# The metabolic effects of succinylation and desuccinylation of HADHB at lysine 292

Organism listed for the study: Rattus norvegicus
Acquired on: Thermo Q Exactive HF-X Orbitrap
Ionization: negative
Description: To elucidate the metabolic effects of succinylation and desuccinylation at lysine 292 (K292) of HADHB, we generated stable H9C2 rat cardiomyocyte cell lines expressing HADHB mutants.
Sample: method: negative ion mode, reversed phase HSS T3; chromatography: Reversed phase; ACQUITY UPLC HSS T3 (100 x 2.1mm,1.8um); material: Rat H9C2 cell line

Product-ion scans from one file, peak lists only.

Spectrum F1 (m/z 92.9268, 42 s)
mass=92.927;height=100

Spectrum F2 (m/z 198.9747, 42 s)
mass=78.958;height=100
mass=116.972;height=8

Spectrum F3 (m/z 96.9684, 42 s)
mass=78.958;height=100
mass=96.968;height=19

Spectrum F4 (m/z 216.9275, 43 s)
mass=78.958;height=44
mass=96.921;height=8
mass=96.968;height=100
mass=198.916;height=5

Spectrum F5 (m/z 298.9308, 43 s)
mass=78.958;height=100
mass=94.924;height=3
mass=96.921;height=34
mass=96.968;height=70
mass=178.908;height=3
mass=198.916;height=18
mass=216.928;height=4
mass=220.899;height=11
mass=238.869;height=4
mass=238.908;height=30
mass=241.011;height=4
mass=280.855;height=3

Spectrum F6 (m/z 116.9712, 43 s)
mass=55.371;height=8
mass=57.800;height=8
mass=59.013;height=100
mass=68.356;height=8
mass=99.925;height=22

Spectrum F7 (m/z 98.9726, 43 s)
mass=78.958;height=44
mass=79.962;height=6
mass=80.962;height=100
mass=98.973;height=30

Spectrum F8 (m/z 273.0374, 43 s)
mass=78.958;height=4
mass=92.927;height=39
mass=94.924;height=100
mass=96.921;height=22
mass=96.968;height=4
mass=110.983;height=4
mass=154.879;height=3
mass=273.035;height=5

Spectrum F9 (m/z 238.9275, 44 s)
mass=78.958;height=15
mass=79.956;height=8
mass=81.952;height=5
mass=92.927;height=11
mass=94.924;height=5
mass=96.921;height=100
mass=96.968;height=24
mass=124.006;height=9
mass=138.913;height=8
mass=156.924;height=18
mass=178.907;height=9

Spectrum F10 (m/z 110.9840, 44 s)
mass=78.958;height=100
mass=110.984;height=5

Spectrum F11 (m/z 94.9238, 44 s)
mass=94.924;height=100
mass=95.122;height=1

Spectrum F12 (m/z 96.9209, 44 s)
mass=78.958;height=100
mass=96.921;height=37

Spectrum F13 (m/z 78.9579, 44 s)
mass=78.918;height=1
mass=78.958;height=100

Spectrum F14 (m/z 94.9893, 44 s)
mass=94.924;height=100

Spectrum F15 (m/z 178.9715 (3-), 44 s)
mass=78.958;height=17
mass=96.921;height=21
mass=96.968;height=100
mass=118.049;height=8

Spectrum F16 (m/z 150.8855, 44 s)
mass=92.927;height=100

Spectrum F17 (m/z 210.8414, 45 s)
mass=92.927;height=100
mass=94.924;height=98

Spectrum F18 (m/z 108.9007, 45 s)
mass=51.191;height=2
mass=63.961;height=5
mass=101.777;height=2
mass=108.901;height=100

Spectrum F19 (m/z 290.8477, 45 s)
mass=92.927;height=100
mass=94.924;height=5
mass=96.921;height=4
mass=150.885;height=5

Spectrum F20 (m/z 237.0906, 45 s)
mass=79.956;height=23
mass=80.964;height=1
mass=94.924;height=23
mass=96.921;height=2
mass=96.968;height=2
mass=106.980;height=3
mass=136.917;height=1
mass=154.927;height=2
mass=176.910;height=1
mass=178.907;height=1
mass=193.064;height=1
mass=207.080;height=1
mass=237.092;height=100

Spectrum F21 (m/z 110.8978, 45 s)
mass=78.958;height=97
mass=110.898;height=100

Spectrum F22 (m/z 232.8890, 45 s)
mass=92.927;height=100

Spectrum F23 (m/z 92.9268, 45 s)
mass=70.891;height=1
mass=92.927;height=100

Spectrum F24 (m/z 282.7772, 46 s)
mass=92.927;height=100
mass=150.885;height=6

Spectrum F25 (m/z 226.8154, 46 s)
mass=92.927;height=100
mass=94.924;height=84
mass=100.040;height=7
mass=168.026;height=92
mass=169.030;height=6

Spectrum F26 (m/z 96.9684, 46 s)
mass=78.958;height=100
mass=96.968;height=21

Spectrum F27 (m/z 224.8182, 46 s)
mass=92.927;height=100
mass=168.026;height=36

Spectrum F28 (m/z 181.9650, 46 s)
mass=79.956;height=3
mass=124.006;height=100

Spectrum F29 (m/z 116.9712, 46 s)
mass=59.013;height=15
mass=72.008;height=22
mass=74.024;height=43
mass=99.925;height=100

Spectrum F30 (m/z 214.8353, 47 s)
mass=94.924;height=100
mass=96.921;height=26
mass=96.968;height=11
mass=154.926;height=4
mass=156.924;height=3

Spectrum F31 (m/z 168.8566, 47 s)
mass=78.958;height=100
mass=88.039;height=4
mass=92.927;height=54
mass=94.924;height=85
mass=100.040;height=25
mass=110.898;height=4
mass=110.975;height=4
mass=110.984;height=23
mass=134.046;height=8
mass=134.864;height=4
mass=136.917;height=5
mass=140.032;height=4

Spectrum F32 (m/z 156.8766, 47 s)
mass=78.958;height=34
mass=96.921;height=24
mass=96.968;height=100
mass=138.913;height=12

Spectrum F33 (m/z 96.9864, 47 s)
mass=78.958;height=100

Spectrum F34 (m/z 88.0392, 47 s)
mass=71.013;height=17
mass=72.992;height=2
mass=79.914;height=1
mass=88.039;height=100

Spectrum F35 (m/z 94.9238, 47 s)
mass=58.964;height=1
mass=61.053;height=1
mass=94.924;height=100

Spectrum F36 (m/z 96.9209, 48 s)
mass=78.958;height=100
mass=96.921;height=8

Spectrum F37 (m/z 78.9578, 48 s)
mass=78.918;height=1
mass=78.958;height=100

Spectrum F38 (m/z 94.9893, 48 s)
mass=94.924;height=100

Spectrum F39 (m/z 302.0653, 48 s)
mass=78.958;height=12
mass=92.927;height=59
mass=94.924;height=35
mass=96.921;height=8
mass=96.968;height=3
mass=124.006;height=37
mass=128.035;height=100
mass=134.046;height=5
mass=135.031;height=4
mass=168.026;height=7
mass=181.964;height=6
mass=185.993;height=37
mass=186.865;height=7

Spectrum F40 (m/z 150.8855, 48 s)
mass=92.927;height=100

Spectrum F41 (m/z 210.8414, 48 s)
mass=92.927;height=100
mass=94.924;height=94
mass=128.035;height=4

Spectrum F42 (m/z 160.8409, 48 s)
mass=59.013;height=1
mass=73.028;height=1
mass=74.024;height=1
mass=85.029;height=1
mass=104.034;height=1
mass=113.024;height=1
mass=160.841;height=100

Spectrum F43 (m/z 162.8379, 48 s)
mass=89.023;height=1
mass=104.034;height=3
mass=105.019;height=1
mass=128.035;height=3
mass=162.837;height=100

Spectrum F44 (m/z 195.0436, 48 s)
mass=60.052;height=7
mass=61.059;height=5
mass=75.007;height=12
mass=87.008;height=4
mass=87.041;height=13
mass=88.014;height=32
mass=88.047;height=37
mass=89.020;height=60
mass=89.054;height=14
mass=90.026;height=12
mass=96.968;height=11
mass=112.014;height=44
mass=113.020;height=100
mass=114.026;height=71
mass=132.036;height=8
mass=137.130;height=4
mass=160.842;height=7
mass=195.043;height=26

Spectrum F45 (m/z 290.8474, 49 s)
mass=92.927;height=100
mass=150.885;height=5

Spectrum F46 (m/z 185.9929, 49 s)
mass=128.035;height=100
mass=129.038;height=4
mass=185.993;height=4

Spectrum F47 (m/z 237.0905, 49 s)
mass=78.958;height=2
mass=79.956;height=23
mass=94.924;height=53
mass=96.921;height=6
mass=96.968;height=8
mass=106.980;height=3
mass=136.917;height=3
mass=154.926;height=6
mass=176.910;height=2
mass=178.908;height=2
mass=180.066;height=2
mass=237.091;height=100

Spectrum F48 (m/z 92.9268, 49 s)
mass=59.075;height=1
mass=92.927;height=100

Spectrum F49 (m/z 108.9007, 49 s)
mass=63.961;height=9
mass=82.029;height=2
mass=108.901;height=100

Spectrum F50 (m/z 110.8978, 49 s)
mass=78.958;height=100
mass=79.956;height=3
mass=110.897;height=23

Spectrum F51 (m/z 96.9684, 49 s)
mass=78.958;height=100
mass=96.968;height=20

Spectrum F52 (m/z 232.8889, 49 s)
mass=92.927;height=100

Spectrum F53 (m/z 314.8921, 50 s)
mass=92.927;height=100
mass=116.972;height=4
mass=150.885;height=3

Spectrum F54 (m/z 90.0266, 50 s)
mass=71.013;height=33
mass=87.007;height=25
mass=90.027;height=100

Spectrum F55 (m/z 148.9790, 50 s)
mass=89.023;height=100
mass=90.027;height=5
mass=148.980;height=4

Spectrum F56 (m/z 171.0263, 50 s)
mass=78.958;height=5
mass=89.023;height=100
mass=94.924;height=5
mass=96.968;height=10
mass=135.031;height=4

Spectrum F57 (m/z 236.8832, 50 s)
mass=78.958;height=4
mass=79.956;height=33
mass=94.924;height=100
mass=96.921;height=11
mass=96.968;height=16
mass=106.980;height=5
mass=136.917;height=6
mass=154.926;height=12
mass=176.910;height=4
mass=178.907;height=4

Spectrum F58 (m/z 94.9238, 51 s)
mass=94.924;height=100

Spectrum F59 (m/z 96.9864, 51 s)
mass=78.958;height=100

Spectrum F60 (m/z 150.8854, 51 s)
mass=92.927;height=100

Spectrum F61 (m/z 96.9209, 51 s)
mass=78.958;height=100
mass=96.921;height=4

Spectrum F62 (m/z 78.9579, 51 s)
mass=78.958;height=100

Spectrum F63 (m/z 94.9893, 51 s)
mass=94.924;height=100

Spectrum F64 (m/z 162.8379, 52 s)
mass=89.023;height=1
mass=104.034;height=3
mass=128.035;height=1
mass=162.837;height=100

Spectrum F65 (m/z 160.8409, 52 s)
mass=57.034;height=1
mass=59.013;height=1
mass=71.013;height=1
mass=73.028;height=2
mass=85.028;height=1
mass=99.044;height=1
mass=101.023;height=1
mass=104.034;height=1
mass=113.023;height=1
mass=160.841;height=100

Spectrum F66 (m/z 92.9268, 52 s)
mass=54.007;height=1
mass=60.969;height=1
mass=92.927;height=100

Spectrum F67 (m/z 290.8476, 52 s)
mass=92.927;height=100
mass=150.885;height=5

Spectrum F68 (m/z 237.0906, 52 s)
mass=78.958;height=3
mass=79.956;height=23
mass=94.924;height=64
mass=96.921;height=7
mass=96.968;height=10
mass=106.980;height=3
mass=136.917;height=4
mass=154.927;height=8
mass=176.910;height=3
mass=178.907;height=2
mass=237.092;height=100

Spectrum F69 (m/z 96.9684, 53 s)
mass=78.958;height=100
mass=96.968;height=20

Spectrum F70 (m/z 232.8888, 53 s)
mass=92.927;height=100

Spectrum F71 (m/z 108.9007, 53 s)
mass=55.024;height=2
mass=58.039;height=2
mass=63.962;height=10
mass=66.034;height=3
mass=83.043;height=2
mass=108.901;height=100

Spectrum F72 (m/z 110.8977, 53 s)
mass=78.958;height=100
mass=110.898;height=20

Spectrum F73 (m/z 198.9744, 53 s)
mass=59.013;height=5
mass=78.958;height=100
mass=96.968;height=4
mass=116.070;height=4
mass=116.972;height=69
mass=124.006;height=3
mass=124.999;height=27
mass=139.984;height=7
mass=140.011;height=14
mass=162.837;height=23
mass=164.834;height=19

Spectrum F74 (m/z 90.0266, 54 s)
mass=71.013;height=29
mass=87.007;height=22
mass=90.027;height=100
